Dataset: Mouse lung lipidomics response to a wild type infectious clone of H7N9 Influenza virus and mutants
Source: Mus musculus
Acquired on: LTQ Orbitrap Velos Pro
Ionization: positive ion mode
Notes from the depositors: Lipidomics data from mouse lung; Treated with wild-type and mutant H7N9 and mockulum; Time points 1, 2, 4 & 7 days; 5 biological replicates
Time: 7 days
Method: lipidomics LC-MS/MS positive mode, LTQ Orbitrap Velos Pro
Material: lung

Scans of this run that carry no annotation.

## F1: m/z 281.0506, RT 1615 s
ABUNDANT (over 30%): 263.1030. LESS ABUNDANT (10 to 30%): 221.0825, 245.1830. LOW ABUNDANCE (up to 10%): 123.1201, 151.1515, 179.1912, 197.1329, 207.1759, 235.1678, 264.2135.

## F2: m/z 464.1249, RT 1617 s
ABUNDANT (over 30%): 419.3529, 445.4084, 446.3992, 447.1213. LESS ABUNDANT (10 to 30%): 404.3966. LOW ABUNDANCE (up to 10%): 113.0751, 334.2097, 383.2215, 401.3509, 403.3057, 428.4002.

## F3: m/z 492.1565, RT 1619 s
ABUNDANT (over 30%): 447.3117, 474.3462. LOW ABUNDANCE (up to 10%): 141.0403, 429.2138, 432.3413, 473.3840.

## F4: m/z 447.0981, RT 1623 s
ABUNDANT (over 30%): 141.1302, 289.1815, 431.1264. LESS ABUNDANT (10 to 30%): 307.2592, 429.1699. LOW ABUNDANCE (up to 10%): 149.0333, 223.0764, 343.1004, 387.1734, 402.3879, 430.2429.

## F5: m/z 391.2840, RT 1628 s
ABUNDANT (over 30%): 113.0426, 148.9256, 279.0929. LESS ABUNDANT (10 to 30%): 166.9467, 260.9912, 373.3185. LOW ABUNDANCE (up to 10%): 331.2159.

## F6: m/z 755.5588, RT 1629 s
ABUNDANT (over 30%): 639.6747, 657.6437, 692.5159, 695.5668, 696.5319, 697.5693, 737.6724. LESS ABUNDANT (10 to 30%): 364.3035, 544.1147, 614.6838, 632.4708, 652.5017, 656.2059, 668.4460, 674.5714, 678.6545, 710.7302, 723.4342.

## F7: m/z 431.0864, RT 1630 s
ABUNDANT (over 30%): 98.9841, 149.0447, 343.0154, 361.0257. LESS ABUNDANT (10 to 30%): 151.0414, 167.0551, 208.9525, 311.2939, 326.9840, 341.0175, 342.0179, 359.0284, 360.0288. LOW ABUNDANCE (up to 10%): 150.0435, 210.9497, 225.0427, 312.2968, 344.9965.

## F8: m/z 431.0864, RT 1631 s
ABUNDANT (over 30%): 342.9868. LESS ABUNDANT (10 to 30%): 318.8612, 320.9034, 340.9972, 341.9962, 414.9954. LOW ABUNDANCE (up to 10%): 311.2755, 343.6984.

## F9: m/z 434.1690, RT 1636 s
ABUNDANT (over 30%): 385.1155, 416.9691. LESS ABUNDANT (10 to 30%): 237.0723.

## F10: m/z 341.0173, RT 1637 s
ABUNDANT (over 30%): 267.2350, 281.2984, 285.3260, 299.2604, 323.2290, 325.0305, 326.0670. LESS ABUNDANT (10 to 30%): 109.1145, 123.0911, 153.0167, 199.2094, 209.2310, 282.7926, 296.2154, 305.3235, 313.3485, 322.3264, 323.9888.

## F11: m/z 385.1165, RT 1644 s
ABUNDANT (over 30%): 163.0603. LESS ABUNDANT (10 to 30%): 149.0447, 181.0709, 281.0510, 299.0615, 324.3259. LOW ABUNDANCE (up to 10%): 237.0789, 297.0461.

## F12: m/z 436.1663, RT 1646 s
ABUNDANT (over 30%): 237.0786, 239.0754. LESS ABUNDANT (10 to 30%): 98.9842, 100.1122, 163.0600, 238.0795. LOW ABUNDANCE (up to 10%): 95.0854, 165.0560, 181.0700.

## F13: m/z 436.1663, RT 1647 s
ABUNDANT (over 30%): 387.1390, 391.2864. LESS ABUNDANT (10 to 30%): 239.0465, 418.5147, 419.1903. LOW ABUNDANCE (up to 10%): 237.0607, 237.9976, 386.2806.

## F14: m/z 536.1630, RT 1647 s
ABUNDANT (over 30%): 149.0447, 281.0509, 299.0615, 344.9759. LESS ABUNDANT (10 to 30%): 167.0551, 221.0840, 359.0287, 415.0361. LOW ABUNDANCE (up to 10%): 104.1070, 147.0655, 223.0629, 225.0426, 239.0943, 326.9654, 341.0177.

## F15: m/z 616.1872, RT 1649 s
ABUNDANT (over 30%): 517.4519, 553.5253, 571.4142, 581.1105, 598.5514, 599.5709, 607.3361. LESS ABUNDANT (10 to 30%): 335.4124, 349.0961, 535.5295, 539.2591, 542.4734, 552.4746, 557.4589, 558.4961, 572.3129, 597.5109, 607.9844.

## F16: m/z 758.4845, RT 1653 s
ABUNDANT (over 30%): 184.0486, 281.0107, 429.0259, 503.0476. LESS ABUNDANT (10 to 30%): 341.0725, 573.5334, 740.6415. LOW ABUNDANCE (up to 10%): 282.0760, 355.0040, 414.8899, 430.0028, 496.4220, 504.0346, 677.4375, 698.7318, 699.5750, 700.7787, 741.6132.

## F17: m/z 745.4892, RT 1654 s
ABUNDANT (over 30%): 191.1072, 588.3278, 644.3646, 700.4832. LESS ABUNDANT (10 to 30%): 410.1701, 532.2339. LOW ABUNDANCE (up to 10%): 508.3342, 555.3901, 699.6033, 727.7642.

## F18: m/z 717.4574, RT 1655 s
ABUNDANT (over 30%): 184.0730, 191.1426. LESS ABUNDANT (10 to 30%): 192.1453. LOW ABUNDANCE (up to 10%): 135.0804, 455.3131.

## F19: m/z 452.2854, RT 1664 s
ABUNDANT (over 30%): 407.1857. LESS ABUNDANT (10 to 30%): 389.1605, 434.4058, 435.4147. LOW ABUNDANCE (up to 10%): 433.7455.

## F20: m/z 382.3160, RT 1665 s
ABUNDANT (over 30%): 103.0590, 175.0336. LESS ABUNDANT (10 to 30%): 337.2471, 364.3311. LOW ABUNDANCE (up to 10%): 365.3645.

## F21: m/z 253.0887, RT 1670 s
ABUNDANT (over 30%): 194.9640, 210.9681, 235.1067. LESS ABUNDANT (10 to 30%): 193.0699, 197.1252, 207.1140, 217.1778. LOW ABUNDANCE (up to 10%): 85.1112, 123.0947, 141.0566, 151.0813, 169.0368, 171.1927, 179.1945, 194.1149, 210.1297, 225.1768, 236.1878.

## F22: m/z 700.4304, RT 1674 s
ABUNDANT (over 30%): 682.4786, 683.6268. LESS ABUNDANT (10 to 30%): 355.2599, 503.4621, 559.6309, 571.6653, 602.5631, 619.2802, 624.4359, 637.2039, 641.5204, 642.5526, 655.5157, 656.3395, 657.5320. LOW ABUNDANCE (up to 10%): 184.0448, 560.2994, 568.8785.

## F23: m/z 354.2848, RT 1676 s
ABUNDANT (over 30%): 103.0383, 175.0668, 337.2271. LESS ABUNDANT (10 to 30%): 266.9787. LOW ABUNDANCE (up to 10%): 309.3106, 336.3368.

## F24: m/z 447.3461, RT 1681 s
ABUNDANT (over 30%): 141.0278, 289.0868, 431.0557. LESS ABUNDANT (10 to 30%): 99.1346, 307.1237, 429.3187, 430.1794. LOW ABUNDANCE (up to 10%): 148.9286, 343.0188, 384.2078, 387.2053, 389.3682, 402.3040, 411.3370.

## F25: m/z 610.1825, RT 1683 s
ABUNDANT (over 30%): 355.0695. LESS ABUNDANT (10 to 30%): 149.0447, 221.0839, 239.0944, 281.0509, 285.0093, 299.0615, 400.9839, 415.0361. LOW ABUNDANCE (up to 10%): 266.9987, 311.2939, 344.9757, 418.9940.

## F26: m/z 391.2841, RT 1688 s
ABUNDANT (over 30%): 113.0935, 148.9687, 279.1196. LESS ABUNDANT (10 to 30%): 71.0707, 166.9618, 261.1115. LOW ABUNDANCE (up to 10%): 373.2885.

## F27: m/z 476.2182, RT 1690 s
ABUNDANT (over 30%): 369.0234, 459.1684. LESS ABUNDANT (10 to 30%): 371.1869, 413.1387, 431.1594, 458.2687. LOW ABUNDANCE (up to 10%): 221.0506, 295.1815, 299.0273, 341.0093, 346.2567, 395.1995, 416.2526, 420.3469, 443.2159.

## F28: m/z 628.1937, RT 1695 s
ABUNDANT (over 30%): 223.0072, 341.3023, 371.0616, 445.0886, 593.1797. LESS ABUNDANT (10 to 30%): 355.0312, 611.3427. LOW ABUNDANCE (up to 10%): 207.0341, 342.3508, 389.0694, 592.2601, 609.5653, 610.4578.

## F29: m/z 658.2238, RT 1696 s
ABUNDANT (over 30%): 357.0698, 371.0933, 372.1054, 373.0868, 447.1289, 595.0860. LESS ABUNDANT (10 to 30%): 223.0336, 224.9906, 355.0857, 356.0893, 445.1157, 446.1613. LOW ABUNDANCE (up to 10%): 206.9913, 208.9904, 224.0309, 297.0741.

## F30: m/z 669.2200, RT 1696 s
ABUNDANT (over 30%): 484.4666, 571.5999, 608.8713, 613.3845, 651.4907, 652.3687. LESS ABUNDANT (10 to 30%): 549.6633, 570.6274, 577.6174, 593.5575, 605.4799, 606.5491, 609.5372, 625.4489, 634.3904, 650.6002, 653.0733, 660.0382.
